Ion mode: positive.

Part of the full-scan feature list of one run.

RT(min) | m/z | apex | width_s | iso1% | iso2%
15.21 | 591.550 | 3.0e1 | 3 | - | -
15.21 | 509.480 | 2.9e1 | 15 | - | -
15.21 | 117.960 | 2.3e1 | 5 | - | -
15.21 | 167.986 | 2.1e1 | 9 | - | -
15.22 | 607.589 | 2.6e1 | 10 | - | -
15.22 | 452.425 | 1.4e1 | 2 | - | -
15.22 | 442.445 | 1.4e1 | 2 | - | -
15.23 | 624.632 | 3.8e1 | 9 | - | -
15.23 | 113.964 | 3.0e1 | 19 | - | -
15.23 | 561.525 | 2.3e1 | 5 | - | -
15.23 | 651.645 | 2.1e1 | 4 | - | -
15.23 | 102.505 | 1.7e1 | 6 | - | -
15.23 | 645.604 | 1.6e1 | 4 | - | -
15.23 | 450.403 | 1.2e1 | 5 | - | -
15.24 | 512.507 | 5.8e1 | 9 | - | -
15.24 | 540.539 | 5.3e1 | 5 | - | -
15.24 | 165.987 | 4.5e1 | 4 | - | -
15.24 | 480.440 | 3.8e1 | 9 | - | -
15.24 | 621.612 | 3.4e1 | 7 | - | -
15.24 | 591.243 | 3.3e1 | 2 | - | -
15.24 | 483.472 | 2.2e1 | 4 | - | -
15.25 | 564.536 | 7.1e1 | 10 | - | -
15.25 | 632.610 | 4.8e1 | 5 | - | -
15.25 | 506.469 | 4.5e1 | 11 | - | -
15.25 | 142.992 | 4.3e1 | 8 | - | -
15.25 | 591.562 | 3.4e1 | 4 | - | -
15.25 | 516.445 | 2.2e1 | 5 | - | -
15.25 | 246.875 | 1.3e1 | 5 | - | -
15.26 | 574.526 | 5.2e1 | 7 | - | -
15.26 | 157.084 | 4.8e1 | 11 | - | -
15.26 | 482.458 | 4.6e1 | 6 | - | -
15.26 | 101.008 | 3.9e1 | 17 | - | -
15.26 | 124.963 | 1.2e1 | 4 | - | -
15.26 | 532.485 | 4.6e1 | 6 | - | -
15.26 | 644.597 | 4.3e1 | 7 | - | -
15.26 | 581.581 | 3.2e1 | 8 | - | -
15.26 | 658.624 | 2.8e1 | 3 | - | -
15.26 | 545.483 | 2.0e1 | 4 | - | -
15.26 | 500.513 | 1.7e1 | 6 | - | -
15.27 | 494.456 | 5.7e1 | 10 | - | -
15.27 | 610.614 | 4.4e1 | 13 | - | -
15.27 | 555.563 | 2.7e1 | 3 | - | -
15.27 | 699.669 | 1.5e1 | 4 | - | -
15.28 | 145.956 | 6.1e1 | 27 | - | -
15.28 | 482.466 | 5.1e1 | 19 | - | -
15.28 | 498.498 | 4.2e1 | 17 | - | -
15.28 | 605.580 | 3.9e1 | 11 | - | -
15.28 | 660.634 | 3.3e1 | 6 | - | -
15.28 | 146.978 | 2.8e1 | 9 | - | -
15.28 | 567.562 | 2.8e1 | 6 | - | -
15.28 | 103.958 | 2.6e1 | 7 | - | -
15.28 | 587.529 | 2.6e1 | 8 | - | -
15.28 | 649.646 | 2.2e1 | 3 | - | -
15.29 | 546.492 | 4.8e1 | 18 | - | -
15.29 | 558.505 | 3.7e1 | 4 | - | -
15.29 | 492.449 | 3.7e1 | 19 | - | -
15.29 | 470.472 | 3.1e1 | 4 | - | -
15.30 | 496.486 | 5.9e1 | 8 | - | -
15.30 | 523.496 | 4.1e1 | 8 | - | -
15.30 | 619.584 | 2.7e1 | 4 | - | -
15.30 | 452.414 | 2.0e1 | 5 | - | -
15.30 | 241.894 | 1.3e1 | 5 | - | -
15.30 | 188.971 | 1.2e1 | 4 | - | -
15.31 | 646.619 | 5.2e1 | 9 | - | -
15.31 | 648.628 | 4.5e1 | 6 | - | -
15.31 | 577.553 | 4.4e1 | 7 | - | -
15.31 | 565.545 | 4.3e1 | 11 | - | -
15.31 | 589.540 | 2.9e1 | 4 | - | -
15.31 | 686.649 | 2.5e1 | 6 | 66 | -
15.31 | 559.496 | 2.0e1 | 6 | - | -
15.31 | 244.890 | 1.9e1 | 4 | - | -
15.31 | 102.507 | 1.1e1 | 6 | - | -
15.31 | 186.979 | 6.6e1 | 16 | - | -
15.31 | 622.612 | 5.4e1 | 9 | - | -
15.31 | 635.629 | 3.3e1 | 9 | - | -
15.31 | 579.560 | 3.1e1 | 4 | - | -
15.31 | 137.965 | 1.9e1 | 15 | - | -
15.31 | 601.550 | 1.6e1 | 4 | - | -
15.32 | 620.602 | 6.7e1 | 7 | - | -
15.32 | 243.882 | 6.7e1 | 5 | - | -
15.32 | 634.615 | 6.6e1 | 3 | - | -
15.32 | 100.010 | 6.3e1 | 43 | - | -
15.32 | 582.594 | 5.4e1 | 8 | - | -
15.32 | 468.443 | 3.9e1 | 3 | - | -
15.32 | 480.452 | 3.6e1 | 10 | - | -
15.32 | 690.682 | 2.9e1 | 10 | - | -
15.32 | 663.642 | 2.6e1 | 6 | - | -
15.32 | 504.448 | 2.5e1 | 2 | - | -
15.32 | 615.246 | 1.8e1 | 4 | - | -
15.33 | 508.477 | 6.6e1 | 12 | - | -
15.33 | 624.619 | 4.7e1 | 11 | - | -
15.33 | 484.479 | 4.5e1 | 14 | - | -
15.33 | 101.506 | 4.1e1 | 40 | - | -
15.33 | 572.512 | 3.4e1 | 3 | - | -
15.33 | 659.611 | 2.0e1 | 4 | - | -
15.33 | 531.382 | 1.4e1 | 5 | - | -
15.34 | 560.509 | 5.5e1 | 19 | - | -
15.34 | 514.526 | 2.7e1 | 4 | - | -
15.34 | 306.889 | 1.5e1 | 4 | - | -
15.35 | 632.609 | 5.4e1 | 4 | - | -
15.35 | 662.645 | 4.9e1 | 14 | - | -
15.35 | 506.473 | 4.3e1 | 5 | - | -
15.35 | 607.584 | 3.3e1 | 6 | - | -
15.35 | 652.659 | 2.9e1 | 6 | - | -
15.36 | 520.478 | 6.1e1 | 15 | - | -
15.36 | 165.989 | 4.4e1 | 18 | - | -
15.36 | 572.503 | 3.6e1 | 3 | - | -
15.36 | 595.595 | 3.5e1 | 4 | - | -
15.36 | 639.656 | 2.7e1 | 6 | - | -
15.36 | 507.476 | 2.3e1 | 6 | - | -
15.36 | 677.663 | 2.1e1 | 7 | - | -
15.36 | 154.967 | 2.1e1 | 5 | - | -
15.36 | 618.591 | 5.6e1 | 13 | - | -
15.36 | 638.640 | 4.2e1 | 5 | - | -
15.36 | 609.604 | 3.7e1 | 3 | - | -
15.36 | 674.646 | 3.4e1 | 5 | - | -
15.36 | 525.513 | 3.4e1 | 11 | - | -
15.36 | 497.481 | 2.6e1 | 5 | - | -
15.37 | 554.562 | 6.6e1 | 12 | - | -
15.37 | 145.953 | 6.0e1 | 23 | - | -
15.37 | 551.533 | 5.2e1 | 9 | - | -
15.37 | 650.638 | 3.9e1 | 9 | - | -
15.37 | 504.456 | 2.8e1 | 3 | - | -
15.37 | 113.963 | 1.9e1 | 10 | - | -
15.37 | 671.627 | 1.5e1 | 3 | - | -
15.37 | 714.705 | 1.5e1 | 4 | - | -
15.38 | 577.538 | 4.1e1 | 4 | - | -
15.38 | 686.663 | 3.2e1 | 5 | - | -
15.38 | 383.267 | 2.9e1 | 7 | - | -
15.38 | 521.493 | 2.8e1 | 3 | - | -
15.38 | 224.981 | 1.6e1 | 6 | - | -
15.38 | 505.452 | 1.2e1 | 5 | - | -
15.39 | 609.612 | 3.6e1 | 5 | - | -
15.39 | 672.634 | 3.2e1 | 9 | - | -
15.39 | 678.675 | 3.0e1 | 3 | - | -
15.39 | 450.380 | 2.3e1 | 6 | - | -
15.39 | 100.953 | 2.3e1 | 3 | - | -
15.39 | 124.963 | 1.4e1 | 6 | - | -
15.40 | 468.452 | 3.4e1 | 5 | - | -
15.40 | 593.571 | 3.4e1 | 7 | - | -
15.40 | 525.513 | 3.4e1 | 11 | - | -
15.40 | 547.511 | 2.7e1 | 4 | - | -
15.40 | 645.607 | 2.6e1 | 8 | - | -
15.40 | 101.963 | 1.9e1 | 8 | - | -
15.41 | 325.270 | 2.4e1 | 2 | - | -
15.41 | 302.899 | 1.6e1 | 5 | - | -
15.42 | 592.580 | 6.7e1 | 13 | - | -
15.42 | 702.673 | 3.0e1 | 4 | - | -
15.42 | 692.693 | 3.0e1 | 6 | - | -
15.42 | 515.345 | 2.1e1 | 3 | - | -
15.42 | 657.608 | 1.5e1 | 8 | - | -
15.42 | 508.484 | 6.3e1 | 6 | 43 | -
15.42 | 602.567 | 5.9e1 | 3 | - | -
15.42 | 661.623 | 3.0e1 | 9 | - | -
15.42 | 629.586 | 2.3e1 | 6 | - | -
15.42 | 147.943 | 1.2e1 | 5 | - | -
15.43 | 610.616 | 5.5e1 | 9 | - | -
15.43 | 520.487 | 5.5e1 | 5 | - | -
15.43 | 565.540 | 4.7e1 | 4 | - | -
15.43 | 563.536 | 3.9e1 | 6 | - | -
15.43 | 615.573 | 2.4e1 | 12 | - | -
15.43 | 502.432 | 1.5e1 | 5 | - | -
15.43 | 699.647 | 1.2e1 | 3 | - | -
15.44 | 658.614 | 4.4e1 | 13 | - | -
15.44 | 539.528 | 3.8e1 | 12 | - | -
15.44 | 470.467 | 2.8e1 | 12 | - | -
15.44 | 637.635 | 2.8e1 | 5 | - | -
15.44 | 495.478 | 2.3e1 | 8 | - | -
15.44 | 183.965 | 1.4e1 | 10 | - | -
15.44 | 102.504 | 1.2e1 | 6 | - | -
15.45 | 606.585 | 7.1e1 | 19 | - | -
15.45 | 600.543 | 3.9e1 | 10 | - | -
15.45 | 589.537 | 3.6e1 | 9 | - | -
15.45 | 647.630 | 2.7e1 | 4 | - | -
15.45 | 684.631 | 2.0e1 | 3 | - | -
15.45 | 499.504 | 1.9e1 | 7 | - | -
15.46 | 223.987 | 5.4e1 | 9 | - | -
15.46 | 383.272 | 5.2e1 | 8 | - | -
15.46 | 226.949 | 2.2e1 | 4 | - | -
15.46 | 495.464 | 1.9e1 | 8 | - | -
15.47 | 508.477 | 6.5e1 | 7 | 52 | -
15.47 | 628.572 | 3.8e1 | 8 | - | -
15.47 | 146.978 | 3.8e1 | 14 | - | -
15.47 | 466.438 | 2.9e1 | 6 | - | -
15.47 | 611.629 | 2.4e1 | 3 | - | -
15.47 | 515.507 | 1.3e1 | 3 | - | -
15.47 | 167.989 | 1.2e1 | 3 | - | -
15.47 | 596.600 | 5.5e1 | 5 | 60 | -
15.47 | 690.665 | 3.8e1 | 3 | - | -
15.47 | 599.506 | 1.5e1 | 5 | - | -
15.47 | 154.962 | 1.3e1 | 4 | - | -
15.48 | 182.963 | 5.9e1 | 5 | - | -
15.48 | 648.633 | 5.6e1 | 7 | 58 | -
15.48 | 636.639 | 5.5e1 | 17 | - | -
15.48 | 558.493 | 3.7e1 | 6 | - | -
15.48 | 143.068 | 2.6e1 | 36 | - | -
15.48 | 643.596 | 1.9e1 | 6 | - | -
15.48 | 490.436 | 1.6e1 | 4 | - | -
15.49 | 186.976 | 5.2e1 | 4 | - | -
15.49 | 646.608 | 4.8e1 | 10 | - | -
15.49 | 518.462 | 4.5e1 | 21 | - | -
15.49 | 482.455 | 4.3e1 | 3 | - | -
15.49 | 676.661 | 3.3e1 | 6 | - | -
15.49 | 637.652 | 3.1e1 | 6 | - | -
15.50 | 506.469 | 4.1e1 | 4 | - | -
15.50 | 518.470 | 3.9e1 | 9 | - | -
15.50 | 591.568 | 3.8e1 | 5 | - | -
15.50 | 480.441 | 3.3e1 | 4 | - | -
15.50 | 583.582 | 3.1e1 | 6 | - | -
15.50 | 470.458 | 3.1e1 | 5 | - | -
15.50 | 665.681 | 2.6e1 | 5 | - | -
15.50 | 726.689 | 1.5e1 | 4 | - | -
15.51 | 624.612 | 5.8e1 | 5 | - | -
15.51 | 623.618 | 3.6e1 | 3 | - | -
15.51 | 245.877 | 2.3e1 | 3 | - | -
15.51 | 385.286 | 1.3e1 | 4 | - | -
15.51 | 517.429 | 1.2e1 | 6 | - | -
15.52 | 141.983 | 6.2e1 | 4 | - | -
15.52 | 546.496 | 5.8e1 | 15 | - | -
15.52 | 539.530 | 4.5e1 | 7 | - | -
15.52 | 514.521 | 3.5e1 | 10 | - | -
15.52 | 497.478 | 2.8e1 | 5 | - | -
15.52 | 714.674 | 1.8e1 | 4 | - | -
15.52 | 458.461 | 1.3e1 | 6 | - | -
15.53 | 512.512 | 6.1e1 | 19 | - | -
15.53 | 630.586 | 5.4e1 | 11 | - | -
15.53 | 656.611 | 3.6e1 | 10 | - | -
15.53 | 695.678 | 1.7e1 | 4 | - | -
15.53 | 456.452 | 1.5e1 | 4 | - | -
15.53 | 186.980 | 5.5e1 | 7 | - | -
15.53 | 549.507 | 4.5e1 | 7 | - | -
15.53 | 480.449 | 3.6e1 | 4 | - | -
15.53 | 511.501 | 3.5e1 | 12 | - | -
15.53 | 666.672 | 3.2e1 | 4 | - | -
15.53 | 584.500 | 2.7e1 | 10 | - | -
15.53 | 137.962 | 1.1e1 | 5 | - | -
15.54 | 560.516 | 6.6e1 | 9 | - | -
15.54 | 634.610 | 6.5e1 | 9 | 59 | -
15.54 | 650.653 | 5.2e1 | 7 | - | -
15.54 | 506.458 | 4.7e1 | 4 | - | -
15.54 | 664.668 | 4.4e1 | 4 | - | -
15.54 | 581.581 | 3.8e1 | 4 | - | -
15.54 | 457.328 | 3.6e1 | 4 | - | -
15.54 | 678.689 | 3.2e1 | 4 | - | -
15.54 | 686.648 | 2.7e1 | 4 | - | -
15.54 | 675.650 | 2.5e1 | 5 | - | -
15.54 | 677.658 | 2.5e1 | 3 | - | -
15.54 | 716.698 | 2.3e1 | 8 | - | -
15.54 | 226.946 | 2.1e1 | 4 | - | -
15.54 | 559.495 | 1.7e1 | 4 | - | -
15.54 | 703.656 | 1.7e1 | 6 | - | -
15.54 | 101.960 | 1.3e1 | 3 | - | -
15.55 | 662.650 | 6.3e1 | 5 | - | -
15.55 | 567.557 | 5.0e1 | 6 | - | -
15.55 | 523.500 | 4.2e1 | 11 | - | -
15.55 | 527.541 | 2.6e1 | 5 | - | -
15.55 | 245.884 | 2.4e1 | 9 | - | -
15.55 | 720.717 | 2.1e1 | 5 | - | -
15.55 | 478.439 | 2.0e1 | 3 | - | -
15.55 | 655.620 | 1.1e1 | 4 | - | -
15.56 | 537.512 | 4.3e1 | 5 | - | -
15.57 | 498.492 | 5.1e1 | 10 | - | -
15.57 | 541.548 | 3.3e1 | 7 | - | -
15.57 | 306.891 | 1.9e1 | 6 | - | -
15.58 | 560.506 | 6.5e1 | 4 | - | -
15.58 | 644.602 | 5.2e1 | 13 | - | -
15.58 | 480.447 | 3.2e1 | 6 | - | -
15.58 | 507.472 | 2.4e1 | 5 | - | -
15.58 | 698.657 | 2.3e1 | 6 | - | -
15.58 | 440.415 | 1.3e1 | 9 | - | -
15.58 | 602.562 | 6.8e1 | 6 | - | -
15.58 | 582.584 | 6.0e1 | 15 | - | -
15.58 | 494.463 | 5.6e1 | 8 | - | -
15.58 | 551.537 | 4.7e1 | 4 | - | -
15.58 | 544.482 | 4.2e1 | 8 | - | -
15.58 | 651.658 | 3.5e1 | 6 | - | -
15.58 | 484.483 | 3.5e1 | 9 | - | -
15.58 | 587.527 | 2.6e1 | 3 | - | -
15.58 | 102.505 | 1.1e1 | 5 | - | -
15.59 | 534.500 | 6.8e1 | 7 | - | -
15.59 | 621.603 | 4.1e1 | 15 | - | -
15.59 | 704.699 | 3.4e1 | 7 | - | -
15.59 | 672.634 | 3.1e1 | 4 | - | -
15.59 | 533.492 | 2.7e1 | 4 | - | -
15.59 | 685.642 | 1.8e1 | 4 | - | -
15.59 | 124.960 | 1.1e1 | 8 | - | -
15.60 | 520.481 | 6.0e1 | 7 | 53 | -
15.60 | 496.482 | 5.2e1 | 6 | - | -
15.60 | 682.637 | 2.6e1 | 6 | - | -
15.60 | 665.668 | 2.5e1 | 8 | - | -
15.60 | 679.672 | 1.8e1 | 4 | - | -
15.61 | 718.697 | 2.4e1 | 4 | - | -
15.61 | 490.439 | 1.8e1 | 4 | - | -
15.61 | 136.020 | 1.3e1 | 13 | - | -
15.61 | 453.779 | 1.2e1 | 3 | - | -
15.62 | 339.339 | 6.7e1 | 8 | - | -
15.62 | 596.597 | 6.4e1 | 9 | - | -
15.62 | 658.615 | 4.7e1 | 6 | - | -
15.62 | 514.534 | 3.2e1 | 4 | - | -
15.62 | 284.912 | 2.2e1 | 7 | - | -
15.62 | 671.622 | 2.0e1 | 6 | - | -
15.62 | 476.424 | 1.3e1 | 4 | - | -
15.63 | 690.687 | 4.1e1 | 7 | - | -
15.63 | 492.450 | 3.7e1 | 11 | - | -
15.63 | 561.509 | 3.6e1 | 14 | - | -
15.63 | 689.673 | 2.1e1 | 3 | - | -
15.63 | 167.985 | 1.3e1 | 6 | - | -
15.64 | 630.595 | 5.6e1 | 9 | - | -
15.64 | 676.669 | 4.7e1 | 6 | - | -
15.64 | 642.587 | 4.6e1 | 17 | - | -
15.64 | 482.463 | 4.4e1 | 5 | - | -
15.64 | 623.621 | 4.4e1 | 10 | - | -
15.64 | 605.584 | 4.2e1 | 6 | - | -
15.64 | 674.640 | 4.2e1 | 5 | - | -
15.64 | 675.664 | 3.1e1 | 4 | - | -
15.64 | 706.691 | 2.4e1 | 3 | - | -
15.64 | 627.544 | 2.0e1 | 5 | - | -
15.64 | 613.535 | 1.8e1 | 5 | - | -
15.64 | 494.469 | 5.2e1 | 8 | - | -
15.64 | 589.541 | 3.8e1 | 10 | - | -
15.65 | 496.486 | 6.1e1 | 9 | - | -
15.65 | 546.494 | 5.9e1 | 6 | - | -
15.65 | 662.645 | 5.6e1 | 3 | - | -
15.65 | 633.605 | 3.7e1 | 9 | - | -
15.65 | 597.601 | 3.1e1 | 7 | - | -
15.65 | 142.989 | 2.9e1 | 12 | - | -
15.65 | 716.715 | 2.5e1 | 2 | - | -
15.65 | 696.626 | 2.1e1 | 4 | - | -
15.65 | 456.453 | 1.7e1 | 4 | - | -
15.66 | 646.621 | 6.1e1 | 18 | - | -
15.66 | 182.963 | 6.1e1 | 5 | - | -
15.66 | 688.672 | 3.6e1 | 7 | - | -
15.66 | 686.654 | 3.4e1 | 7 | - | -
15.66 | 666.692 | 3.0e1 | 4 | - | -
15.66 | 165.987 | 2.4e1 | 5 | - | -
15.66 | 471.333 | 2.3e1 | 4 | - | -
15.67 | 563.520 | 5.8e1 | 9 | - | -
15.67 | 688.656 | 4.4e1 | 4 | - | -
15.67 | 661.641 | 3.3e1 | 10 | - | -
15.67 | 758.571 | 1.5e1 | 3 | - | -
15.68 | 600.546 | 4.8e1 | 4 | - | -
15.68 | 656.618 | 3.8e1 | 4 | - | -
15.68 | 500.518 | 2.5e1 | 3 | - | -
15.69 | 658.626 | 3.6e1 | 3 | - | -
15.69 | 243.886 | 3.3e1 | 15 | - | -
15.69 | 645.617 | 2.9e1 | 4 | - | -
15.69 | 103.955 | 2.4e1 | 10 | - | -
15.69 | 385.321 | 2.3e1 | 3 | - | -
15.69 | 714.677 | 2.0e1 | 7 | - | -
15.69 | 718.699 | 2.0e1 | 2 | - | -
15.69 | 456.444 | 1.9e1 | 5 | - | -
15.69 | 732.722 | 1.7e1 | 6 | - | -
15.69 | 572.510 | 4.7e1 | 9 | - | -
15.69 | 617.577 | 4.7e1 | 8 | - | -
15.69 | 586.526 | 4.6e1 | 27 | - | -
15.69 | 186.978 | 4.2e1 | 7 | - | -
15.69 | 506.473 | 3.9e1 | 5 | - | -
15.69 | 625.640 | 3.5e1 | 12 | - | -
15.69 | 497.485 | 2.7e1 | 6 | - | -
15.69 | 468.444 | 2.5e1 | 3 | - | -
15.69 | 483.474 | 1.9e1 | 3 | - | -
15.69 | 726.679 | 1.7e1 | 6 | - | -
15.70 | 591.558 | 5.4e1 | 10 | - | -
15.70 | 223.989 | 4.7e1 | 16 | - | -
15.70 | 609.608 | 3.7e1 | 3 | - | -
15.70 | 523.501 | 3.6e1 | 5 | - | -
15.70 | 544.474 | 3.2e1 | 3 | - | -
15.70 | 545.489 | 2.0e1 | 5 | - | -
15.70 | 313.230 | 1.6e1 | 6 | - | -
15.70 | 450.409 | 1.3e1 | 5 | - | -
15.71 | 560.503 | 6.1e1 | 4 | - | -
15.71 | 555.552 | 4.0e1 | 5 | - | -
15.71 | 535.499 | 3.4e1 | 4 | - | -
15.71 | 640.576 | 3.3e1 | 3 | - | -
15.71 | 504.448 | 2.7e1 | 3 | - | -
15.71 | 519.460 | 2.2e1 | 5 | - | -
15.71 | 597.483 | 1.1e1 | 4 | - | -
15.72 | 638.654 | 5.4e1 | 4 | - | -
15.72 | 549.513 | 4.7e1 | 12 | - | -
15.72 | 518.465 | 4.1e1 | 7 | - | -
15.72 | 482.453 | 4.0e1 | 6 | - | -
15.72 | 575.524 | 3.7e1 | 10 | - | -
15.72 | 631.596 | 3.5e1 | 6 | - | -
15.72 | 146.984 | 3.5e1 | 7 | - | -
15.72 | 629.574 | 2.7e1 | 6 | - | -
15.72 | 115.966 | 2.5e1 | 3 | - | -
15.72 | 158.961 | 2.4e1 | 4 | - | -
15.72 | 573.507 | 2.3e1 | 7 | - | -
15.73 | 113.014 | 5.0e1 | 15 | - | -
15.73 | 537.517 | 4.5e1 | 9 | - | -
15.73 | 690.676 | 3.8e1 | 4 | - | -
15.73 | 700.650 | 3.7e1 | 10 | - | -
15.73 | 558.497 | 3.6e1 | 13 | - | -
15.73 | 511.506 | 3.3e1 | 6 | - | -
15.73 | 601.552 | 3.3e1 | 5 | - | -
15.73 | 527.536 | 2.9e1 | 4 | - | -
15.73 | 509.477 | 2.9e1 | 6 | - | -
15.74 | 112.517 | 5.0e1 | 8 | - | -
15.74 | 658.616 | 4.6e1 | 4 | - | -
15.74 | 635.627 | 4.0e1 | 6 | - | -
